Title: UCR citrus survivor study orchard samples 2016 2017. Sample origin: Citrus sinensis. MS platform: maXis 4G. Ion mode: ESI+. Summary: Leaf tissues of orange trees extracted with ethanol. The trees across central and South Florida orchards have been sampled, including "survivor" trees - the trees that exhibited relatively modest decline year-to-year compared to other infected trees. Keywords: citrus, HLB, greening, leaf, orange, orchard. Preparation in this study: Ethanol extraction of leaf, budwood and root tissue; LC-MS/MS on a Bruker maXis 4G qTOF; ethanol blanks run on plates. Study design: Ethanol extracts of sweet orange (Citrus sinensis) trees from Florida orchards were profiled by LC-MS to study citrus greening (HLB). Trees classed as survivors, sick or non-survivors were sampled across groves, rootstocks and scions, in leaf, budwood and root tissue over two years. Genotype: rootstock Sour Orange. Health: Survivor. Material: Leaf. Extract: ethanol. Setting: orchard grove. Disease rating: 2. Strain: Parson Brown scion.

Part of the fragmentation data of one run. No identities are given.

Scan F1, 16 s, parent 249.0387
- Tall (>40%): 104.1055
- Medium (10-40%): 105.1088, 144.1006
- Short (<10%): 116.0751, 145.1036, 247.2016, 249.0403

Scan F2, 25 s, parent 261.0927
- Tall (>40%): 216.0282, 261.0934
- Medium (10-40%): 119.0483, 123.0495, 130.1217, 136.0745, 153.9822, 156.9582, 157.0742, 176.1328, 179.0211, 187.0956, 189.0233, 201.0686, 201.9950, 205.0473, 215.0538, 218.9634, 219.0148, 229.0499, 230.0540, 236.9691, 243.0507, 244.0783, 259.0904
- Short (<10%): 130.9455, 224.0263, 227.0695

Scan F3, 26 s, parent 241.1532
- Tall (>40%): 241.1530
- Medium (10-40%): 177.0408
- Short (<10%): 85.0267, 95.0468, 123.0683, 127.0364, 128.0407, 140.9816, 145.0464, 147.0273, 150.0361, 154.0827, 155.0456, 159.0503, 161.0341, 168.1068, 168.1725, 175.0434, 180.0602, 180.1328, 182.0801, 189.0488, 194.0783, 196.0926, 202.9822, 204.0041, 212.0309, 213.0584

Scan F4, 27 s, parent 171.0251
- Tall (>40%): 171.0249
- Medium (10-40%): 76.0378, 84.9569, 96.0413, 102.0502, 142.0468, 143.0494
- Short (<10%): 124.1113, 136.0614, 143.0692, 149.9381, 152.0300, 154.1161, 169.0257

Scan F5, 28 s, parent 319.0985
- Tall (>40%): 319.0984
- Medium (10-40%): 132.1026, 156.0644, 317.1194
- Short (<10%): 86.0962, 96.9323, 112.9954, 121.0267, 121.0511, 122.0718, 123.0339, 129.0513, 138.0526, 147.1171, 148.0632, 152.0673, 157.0440, 158.0820, 159.0645, 160.0789, 161.0341, 170.0336, 173.1175, 181.0976, 185.0400, 191.0413, 211.0773, 273.0919

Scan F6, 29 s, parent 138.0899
- Tall (>40%): 121.0625, 138.0874
- Medium (10-40%): 122.0665
- Short (<10%): 81.0343

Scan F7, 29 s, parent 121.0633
- Tall (>40%): 121.0624
- Short (<10%): 96.9973, 103.0491, 115.0028

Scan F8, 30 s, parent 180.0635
- Tall (>40%): 180.0643
- Medium (10-40%): 121.0578, 124.0746, 152.0700, 162.0417
- Short (<10%): 97.0192, 127.0052, 129.9834, 132.0017, 133.0639, 134.0600, 147.0350, 147.0616, 149.0217, 150.0341, 157.9731, 159.9253, 165.0436, 165.0753, 169.0276, 173.0085, 173.1076, 175.1133, 176.1189, 178.0413

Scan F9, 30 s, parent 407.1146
- Tall (>40%): 407.1164
- Medium (10-40%): 321.1085, 363.1263
- Short (<10%): 101.0552, 118.0069, 124.0774, 143.8785, 144.0994, 147.0675, 160.0597, 180.0464, 183.0724, 187.0218, 187.0541, 191.9985, 197.0374, 215.0474, 232.0515, 267.0189, 276.0182, 309.0381, 339.0286, 362.0808, 364.1323, 365.1295, 369.0800, 389.0989, 405.1378

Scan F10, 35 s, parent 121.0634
- Tall (>40%): 121.0630
- Medium (10-40%): 93.0693, 103.0513
- Short (<10%): 77.0351, 96.9912

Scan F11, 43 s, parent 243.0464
- Tall (>40%): 243.0447
- Medium (10-40%): 191.0402, 206.0425, 231.0571, 237.8244
- Short (<10%): 84.9608, 118.0496, 121.0304, 134.9372, 149.0421, 150.9835, 166.0830, 168.0646, 174.9834, 176.9770, 177.0567, 179.0188, 189.0419, 189.0600, 192.9360, 193.0858, 198.9942, 199.0785, 207.0169, 222.0381, 233.0748, 239.0452, 241.1570

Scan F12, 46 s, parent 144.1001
- Tall (>40%): 144.1008
- Medium (10-40%): 84.9577, 102.9720
- Short (<10%): 84.0876, 117.9829, 120.0221, 125.9818, 131.9870, 132.9747

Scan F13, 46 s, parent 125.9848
- Tall (>40%): 84.9597
- Medium (10-40%): 84.0809, 84.9403, 102.9683
- Short (<10%): 96.9967

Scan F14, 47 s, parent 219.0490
- Tall (>40%): 145.0121, 219.0516
- Medium (10-40%): 103.0405, 113.0611, 117.0142, 215.0258
- Short (<10%): 86.0334, 114.9674, 120.0823, 132.1021, 143.9958, 146.0139, 147.0427, 148.0513, 162.0024, 173.1178, 174.0234, 186.9375, 187.0437, 188.0105, 191.0551, 193.9867, 199.9487, 200.9158, 203.1838, 206.1102, 207.0176, 214.9312

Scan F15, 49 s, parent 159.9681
- Tall (>40%): 113.9632, 116.0687, 159.9703
- Medium (10-40%): 114.0537, 116.0489, 118.9742, 126.0098, 131.9673, 132.0791, 133.0529, 158.0597

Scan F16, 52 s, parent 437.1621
- Tall (>40%): 437.1608
- Medium (10-40%): 435.1445
- Short (<10%): 78.0964, 97.0634, 136.0587, 146.0988, 147.0620, 170.0291, 171.0802, 203.0526, 225.0302, 245.0650, 248.9447, 271.0138, 288.1365, 315.9376, 321.1079, 335.0364, 338.1067, 339.0671, 355.0759, 362.1388, 379.1127, 392.1010, 405.9158, 409.1055, 418.0801, 435.0858

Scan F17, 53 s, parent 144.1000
- Tall (>40%): 144.1009
- Medium (10-40%): 84.9567, 120.9802, 122.0164, 127.0371, 133.9789
- Short (<10%): 84.9416, 97.0229, 98.9676, 100.0611, 115.9616, 116.0987, 119.9383, 124.0190, 125.9807, 138.9911

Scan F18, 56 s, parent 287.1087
- Tall (>40%): 287.1093
- Medium (10-40%): 156.0619, 275.0535
- Short (<10%): 97.0279, 110.9788, 163.0239, 180.9169, 181.0883, 184.0600, 190.9302, 196.0206, 204.0262, 207.0139, 207.1083, 208.2258, 210.0468, 221.0082, 225.0893, 226.9229, 233.0317, 240.9181, 241.0603, 249.0300, 249.0671, 262.9478, 264.9355, 268.7755, 281.8765

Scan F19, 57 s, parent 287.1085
- Tall (>40%): 156.0654
- Medium (10-40%): 113.0146, 123.0406, 170.0291, 174.9120, 184.0588, 202.0716, 208.9332, 209.1526, 215.9788, 229.0881, 241.0611, 242.0373, 266.0498, 274.0724, 275.0599, 277.0363, 278.1713, 282.9258
- Short (<10%): 93.0691, 157.0425, 167.0684, 189.1257, 192.9818, 241.9788, 260.9655, 267.9451, 271.0739

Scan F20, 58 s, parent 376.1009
- Tall (>40%): 136.0607
- Medium (10-40%): 151.0372, 376.1010
- Short (<10%): 97.0280, 122.0258, 125.0636, 126.0556, 137.0623, 150.1232, 157.0177, 164.1059, 168.0606, 175.0278, 202.1115, 205.0306, 209.0102, 217.9883, 225.1953, 244.9534, 254.0211, 256.0623, 260.0650, 272.8872, 297.7585, 310.9729, 338.1578, 341.0806, 366.8605

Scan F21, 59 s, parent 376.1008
- Tall (>40%): 136.0607, 151.0365, 376.1028
- Medium (10-40%): 137.0645, 176.0921, 330.7862, 355.0525, 374.1426
- Short (<10%): 97.0269, 152.0720, 164.0479, 171.0424, 175.0433, 177.0548, 208.0230, 221.0740, 224.1120, 234.0554, 294.0085, 296.0614, 306.2733, 306.8677, 326.8877, 338.0831, 345.2715, 358.2184, 362.0290, 374.1756

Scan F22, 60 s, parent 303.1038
- Tall (>40%): 303.1029
- Medium (10-40%): 301.1243
- Short (<10%): 85.0288, 98.0095, 102.0637, 124.0747, 128.0364, 141.0556, 177.0110, 182.9960, 184.0203, 184.9501, 200.0867, 203.0504, 205.0531, 223.1264, 228.8924, 245.0852, 254.0413, 259.0627, 259.0936, 272.0504, 273.0249, 274.0132, 288.0929, 288.8719, 290.0909, 301.0594

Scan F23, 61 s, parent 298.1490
- Tall (>40%): 81.0680, 99.0821, 119.0696
- Medium (10-40%): 85.0275, 101.0583, 109.0302, 115.0374, 146.0685, 152.0609, 158.9877, 163.0574, 172.0780, 175.0347, 179.0753, 195.0226, 203.0222, 207.0090, 212.9644, 215.0675, 216.0712, 219.0121, 239.1234, 243.0781, 248.9409, 251.0622, 262.0986, 269.0729, 277.0940

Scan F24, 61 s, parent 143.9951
- Tall (>40%): 104.0036, 133.9776, 143.9960
- Medium (10-40%): 84.9581, 97.0630, 120.9792, 135.0643

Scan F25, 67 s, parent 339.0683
- Tall (>40%): 337.1058, 339.0666
- Medium (10-40%): 85.0281, 99.0429, 105.0158, 125.0211, 130.0475, 145.0787, 163.0929, 177.0026, 196.0148, 202.1007, 231.1109, 247.9672, 250.0675, 255.0356, 270.1358, 272.0063, 293.1242, 296.0999, 300.0398, 317.0686, 319.1288
- Short (<10%): 135.0007, 186.0741, 209.0028, 303.1009, 320.1166

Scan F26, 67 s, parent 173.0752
- Tall (>40%): 127.0692, 150.0731
- Short (<10%): 84.9604, 121.0562, 125.9827, 128.0763, 139.0650, 148.0213, 150.0121, 153.0631, 156.0575, 158.9944, 159.0411, 165.0692, 166.0679, 170.0513, 173.0779

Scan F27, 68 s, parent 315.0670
- Tall (>40%): 105.0320, 315.0665
- Medium (10-40%): 106.0371, 123.0429, 147.0283, 149.0579, 153.0518, 195.0612, 203.0522, 214.0550, 219.0243, 233.0280, 276.0794
- Short (<10%): 147.1115, 170.0481, 176.0243, 213.1559, 215.0166, 224.0680, 229.8940, 233.9928, 244.0277, 247.0410, 248.0799, 251.0582, 290.0061, 294.0956, 297.0665

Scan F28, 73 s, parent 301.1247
- Tall (>40%): 301.1238
- Medium (10-40%): 121.0633, 187.0734
- Short (<10%): 85.0246, 97.0269, 111.0456, 124.0755, 127.0401, 137.0929, 145.0466, 157.0555, 159.0664, 171.0634, 179.0452, 205.0484, 209.0764, 223.0723, 231.0512, 234.0648, 236.0665, 241.0600, 259.0928, 264.0761, 265.1127, 265.1653, 268.0459, 284.0385, 299.0900

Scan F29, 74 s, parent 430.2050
- Tall (>40%): 150.0893, 412.1973, 430.2035
- Medium (10-40%): 112.0735, 118.9077, 127.0395, 128.0785, 164.0689, 166.0520, 166.0886, 180.9956, 182.0812, 184.0244, 187.0876, 234.9909, 267.1333, 352.1058, 353.7959, 368.1072, 394.1826, 413.1978, 427.0840, 428.1444, 428.1925
- Short (<10%): 163.0519, 181.0914, 243.1077, 313.1237

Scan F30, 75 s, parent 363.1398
- Tall (>40%): 361.1099
- Medium (10-40%): 86.0334, 278.0851, 278.1121, 304.0901, 317.1195, 363.1377
- Short (<10%): 129.0999, 147.0388, 150.0524, 151.0390, 153.0227, 170.9930, 178.0496, 183.0417, 184.0646, 185.0816, 192.1016, 203.0647, 219.0691, 243.0426, 260.1002, 275.1134, 279.1115, 285.0927, 318.1257, 334.1583, 361.1746
